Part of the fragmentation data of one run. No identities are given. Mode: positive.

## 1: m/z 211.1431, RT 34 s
Peak m/z,I(rel)
84.958,0.080
95.086,0.106
114.088,0.093
125.987,0.164
129.099,0.137
147.028,0.106
154.073,0.159
173.966,0.084
183.150,0.115
187.986,0.084
211.141,1.000

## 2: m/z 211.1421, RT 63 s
Peak m/z,I(rel)
86.096,0.055
98.062,0.043
114.096,0.064
127.085,0.067
151.019,0.057
154.074,0.109
155.967,0.076
168.138,0.040
184.153,0.067
211.142,1.000

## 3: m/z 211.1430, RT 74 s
Peak m/z,I(rel)
86.095,0.045
98.058,0.057
138.125,0.125
140.984,0.077
143.106,0.036
154.065,0.036
165.133,0.040
171.074,0.036
183.145,0.051
184.153,0.038
186.960,0.053
211.141,1.000

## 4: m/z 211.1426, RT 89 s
Peak m/z,I(rel)
98.064,0.137
114.082,0.061
124.042,0.061
138.124,0.045
154.063,0.050
155.156,0.077
158.963,0.081
168.975,0.036
169.101,0.038
183.138,0.056
186.952,0.041
211.140,1.000

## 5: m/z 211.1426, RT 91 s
Peak m/z,I(rel)
84.957,0.086
86.094,0.351
131.925,0.083
142.021,0.073
143.997,0.118
151.049,0.105
153.973,0.105
165.106,0.089
172.119,0.057
181.088,0.061
183.148,0.144
193.969,0.051
211.146,1.000

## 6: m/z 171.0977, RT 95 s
Peak m/z,I(rel)
84.959,0.112
89.939,0.061
90.903,0.088
104.009,0.037
129.044,0.076
130.010,0.059
149.935,0.032
150.010,0.107
159.031,0.078
171.099,1.000

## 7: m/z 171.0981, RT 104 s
Peak m/z,I(rel)
86.092,0.050
130.005,0.109
130.085,0.054
131.929,0.061
171.100,1.000

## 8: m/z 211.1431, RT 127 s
Peak m/z,I(rel)
86.061,0.095
86.091,0.070
98.061,0.185
100.072,0.066
118.936,0.070
125.071,0.086
126.090,0.107
140.149,0.132
142.971,0.107
143.994,0.103
153.972,0.103
154.086,0.214
155.058,0.091
155.157,0.095
177.058,0.115
185.170,0.091
211.141,1.000

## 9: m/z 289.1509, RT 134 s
Peak m/z,I(rel)
113.057,0.076
142.940,0.055
204.093,0.101
205.102,0.160
227.890,0.088
264.913,0.088
289.149,1.000

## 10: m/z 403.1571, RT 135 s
Peak m/z,I(rel)
112.957,0.062
137.000,0.169
152.982,0.051
182.948,0.058
207.046,0.053
255.884,0.048
257.976,0.074
301.087,0.044
301.804,0.044
351.841,0.028
380.182,0.042
403.156,1.000

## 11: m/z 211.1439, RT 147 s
Peak m/z,I(rel)
86.095,0.140
100.991,0.080
105.032,0.052
108.043,0.050
112.998,0.031
122.060,0.073
127.089,0.052
135.098,0.043
145.003,0.057
154.076,0.045
168.099,0.057
168.131,0.045
183.152,0.080
188.027,0.073
190.001,0.045
194.116,0.071
211.146,1.000

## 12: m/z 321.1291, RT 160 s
Peak m/z,I(rel)
111.007,0.100
115.038,0.059
128.991,0.056
160.021,0.112
183.000,0.081
186.043,0.069
188.051,0.134
207.133,0.056
208.091,0.072
220.884,0.053
230.983,0.084
245.134,0.056
253.013,0.075
255.052,0.088
256.987,0.062
269.979,0.075
278.014,0.047
285.064,0.053
314.040,0.059
317.098,0.075
319.224,0.084
321.130,1.000

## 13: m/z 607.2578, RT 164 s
Peak m/z,I(rel)
173.079,0.077
175.125,0.067
197.078,0.077
212.914,0.079
228.904,0.074
257.027,0.064
303.113,0.077
312.182,0.064
314.149,0.087
354.420,0.069
365.205,0.113
369.418,0.064
406.145,0.072
417.170,0.215
433.872,0.077
440.889,0.064
459.267,0.067
524.954,0.064
535.970,0.064
592.317,0.077
605.258,0.087
607.253,1.000

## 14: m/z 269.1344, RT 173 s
Peak m/z,I(rel)
100.943,0.079
123.079,0.146
128.042,0.124
147.089,0.079
177.029,0.090
177.134,0.097
195.020,0.075
211.145,0.112
242.927,0.064
243.947,0.120
267.057,0.075
269.135,1.000

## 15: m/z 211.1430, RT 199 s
Peak m/z,I(rel)
111.047,0.063
114.090,0.077
119.947,0.067
127.003,0.063
133.971,0.077
138.130,0.092
151.039,0.070
151.107,0.120
183.147,0.077
184.155,0.074
194.125,0.077
211.141,1.000

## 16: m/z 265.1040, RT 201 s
Peak m/z,I(rel)
164.982,0.085
177.949,0.099
186.007,0.081
188.965,0.092
193.083,0.095
237.104,0.074
247.174,0.060
265.104,1.000

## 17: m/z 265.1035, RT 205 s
Peak m/z,I(rel)
134.989,0.075
189.052,0.085
190.977,0.099
197.127,0.068
204.032,0.054
208.039,0.065
244.879,0.095
246.143,0.075
247.133,0.054
248.157,0.037
249.159,0.075
265.104,1.000

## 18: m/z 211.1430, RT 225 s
Peak m/z,I(rel)
86.093,0.078
98.062,0.262
98.092,0.046
145.085,0.099
168.068,0.057
183.154,0.121
185.173,0.092
204.122,0.071
211.141,1.000

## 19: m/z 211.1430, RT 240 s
Peak m/z,I(rel)
86.095,0.126
87.101,0.063
97.990,0.074
98.059,0.049
140.916,0.034
153.065,0.066
154.072,0.057
158.969,0.057
165.177,0.037
166.126,0.063
168.919,0.077
170.006,0.069
183.158,0.066
184.964,0.097
188.020,0.083
193.082,0.077
196.071,0.046
197.984,0.094
211.140,1.000

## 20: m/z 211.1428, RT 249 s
Peak m/z,I(rel)
86.098,0.159
88.955,0.098
110.064,0.126
131.932,0.051
137.069,0.126
154.074,0.215
155.086,0.178
155.156,0.098
157.063,0.131
164.016,0.140
165.936,0.122
166.113,0.159
177.163,0.061
183.139,0.126
183.154,0.112
184.140,0.098
190.935,0.079
190.988,0.075
211.141,1.000

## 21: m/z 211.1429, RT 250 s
Peak m/z,I(rel)
119.019,0.069
131.929,0.086
151.031,0.052
164.991,0.099
183.153,0.177
185.164,0.073
188.969,0.086
192.059,0.138
201.008,0.125
207.974,0.103
211.141,1.000

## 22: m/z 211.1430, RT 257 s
Peak m/z,I(rel)
86.096,0.149
98.057,0.317
113.961,0.093
125.985,0.116
138.125,0.202
153.089,0.112
153.162,0.104
154.065,0.067
165.962,0.067
184.133,0.052
185.165,0.060
188.002,0.097
211.140,1.000

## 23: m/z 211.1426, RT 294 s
Peak m/z,I(rel)
86.098,0.103
98.056,0.062
114.091,0.035
117.995,0.082
126.990,0.065
137.006,0.068
138.128,0.062
139.129,0.068
149.940,0.074
154.066,0.044
155.148,0.088
179.042,0.094
184.959,0.094
193.036,0.038
205.056,0.053
211.141,1.000

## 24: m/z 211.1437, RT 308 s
Peak m/z,I(rel)
84.960,0.072
86.095,0.069
97.988,0.090
98.058,0.097
100.973,0.065
112.979,0.053
114.093,0.122
131.929,0.075
149.933,0.078
149.953,0.062
150.972,0.065
152.972,0.037
155.094,0.084
166.108,0.053
183.149,0.112
211.146,1.000

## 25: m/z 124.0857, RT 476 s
Peak m/z,I(rel)
81.045,0.035
84.041,0.018
112.040,0.021
124.085,1.000

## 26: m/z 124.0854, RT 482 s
Peak m/z,I(rel)
83.056,0.027
107.058,0.028
108.045,0.018
115.964,0.022
124.086,1.000

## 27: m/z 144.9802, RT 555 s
Peak m/z,I(rel)
121.966,1.000
123.962,0.209
131.960,0.887
133.960,0.200
144.981,0.270

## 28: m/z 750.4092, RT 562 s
Peak m/z,I(rel)
147.116,0.027
173.132,0.048
219.091,0.067
237.100,0.035
299.026,0.071
301.024,0.027
315.066,0.023
317.040,0.029
331.143,0.081
471.145,0.046
473.149,0.030
489.151,0.020
521.224,0.023
653.315,0.038
693.354,0.092
694.350,0.054
695.351,0.092
709.380,1.000
710.310,0.023
710.385,0.438
711.377,0.372
712.384,0.155

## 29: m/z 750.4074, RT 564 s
Peak m/z,I(rel)
175.111,0.052
190.896,0.027
191.143,0.026
219.093,0.136
271.076,0.034
299.025,0.058
331.145,0.062
471.149,0.065
487.182,0.040
505.192,0.026
631.425,0.026
647.466,0.028
653.317,0.042
693.350,0.148
694.351,0.088
695.353,0.070
709.380,1.000
710.384,0.423
711.378,0.402
712.382,0.155
713.383,0.038
750.409,0.029

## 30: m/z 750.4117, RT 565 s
Peak m/z,I(rel)
175.113,0.036
219.092,0.053
315.055,0.041
317.036,0.037
331.144,0.055
333.065,0.037
431.119,0.037
471.155,0.048
473.157,0.044
487.182,0.037
489.172,0.035
647.459,0.047
693.349,0.144
694.363,0.049
695.350,0.079
696.347,0.041
709.380,1.000
710.386,0.455
711.379,0.443
712.385,0.191
713.382,0.037
750.407,0.067

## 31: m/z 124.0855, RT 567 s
Peak m/z,I(rel)
74.935,0.007
83.058,0.055
84.043,0.011
85.050,0.007
106.082,0.017
124.086,1.000

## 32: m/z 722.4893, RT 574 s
Peak m/z,I(rel)
147.114,0.021
251.045,0.054
307.107,0.033
327.078,0.168
328.081,0.032
383.137,0.116
384.144,0.032
439.204,0.257
440.206,0.051
441.216,0.018
495.264,0.308
496.269,0.103
551.329,0.063
552.334,0.029
607.390,0.101
608.391,0.063
663.454,0.449
664.458,0.207
665.456,0.044
685.435,1.000
686.440,0.360
687.444,0.032

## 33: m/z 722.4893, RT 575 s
Peak m/z,I(rel)
147.114,0.034
175.961,0.015
251.041,0.033
327.080,0.125
328.079,0.020
383.139,0.061
439.199,0.253
440.219,0.031
495.266,0.275
496.271,0.134
551.328,0.074
552.331,0.015
587.548,0.029
607.388,0.152
608.381,0.042
663.454,0.438
664.456,0.145
665.462,0.036
685.339,0.024
685.437,1.000
686.441,0.257
687.439,0.018

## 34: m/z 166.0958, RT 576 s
Peak m/z,I(rel)
83.058,0.332
83.077,0.127
108.086,0.117
109.076,0.106
121.076,0.106
124.093,0.110
125.081,0.152
161.075,0.106
163.098,0.145
164.118,0.113
166.098,1.000

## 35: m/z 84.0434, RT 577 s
Peak m/z,I(rel)
84.043,1.000

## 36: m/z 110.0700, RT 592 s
Peak m/z,I(rel)
97.009,0.301
99.510,0.137
108.517,0.260
110.070,1.000

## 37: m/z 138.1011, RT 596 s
Peak m/z,I(rel)
97.073,0.079
121.057,0.106
121.072,0.091
123.080,0.094
135.100,0.138
138.102,1.000

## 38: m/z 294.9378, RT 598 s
Peak m/z,I(rel)
90.976,1.000
95.083,0.168
99.104,0.120
100.109,0.135
115.053,0.111
123.113,0.115
144.076,0.111
150.127,0.125
158.962,0.765
159.968,0.115
165.155,0.101
188.980,0.115
195.062,0.096
202.990,0.087
226.945,0.548
235.241,0.188
237.117,0.077
238.085,0.077
248.068,0.149
255.136,0.096
293.152,0.154
293.170,0.202

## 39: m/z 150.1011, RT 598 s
Peak m/z,I(rel)
80.049,0.063
80.947,0.074
82.065,0.115
82.945,0.063
83.048,0.058
95.053,0.047
107.072,0.079
109.072,0.044
110.065,0.093
110.093,0.047
111.062,0.082
121.068,0.058
123.088,0.066
133.073,0.071
134.067,0.047
134.086,0.049
150.102,1.000

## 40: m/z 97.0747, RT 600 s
Peak m/z,I(rel)
82.051,0.069
97.074,1.000

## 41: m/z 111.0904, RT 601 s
Peak m/z,I(rel)
88.995,0.075
93.041,0.059
95.062,0.049
97.009,0.124
111.090,1.000

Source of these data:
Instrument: maXis
Study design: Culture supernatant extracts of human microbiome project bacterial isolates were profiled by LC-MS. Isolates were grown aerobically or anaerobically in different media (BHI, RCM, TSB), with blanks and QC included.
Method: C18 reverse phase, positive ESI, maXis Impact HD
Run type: blank
Project: HMP cultures full set
Repository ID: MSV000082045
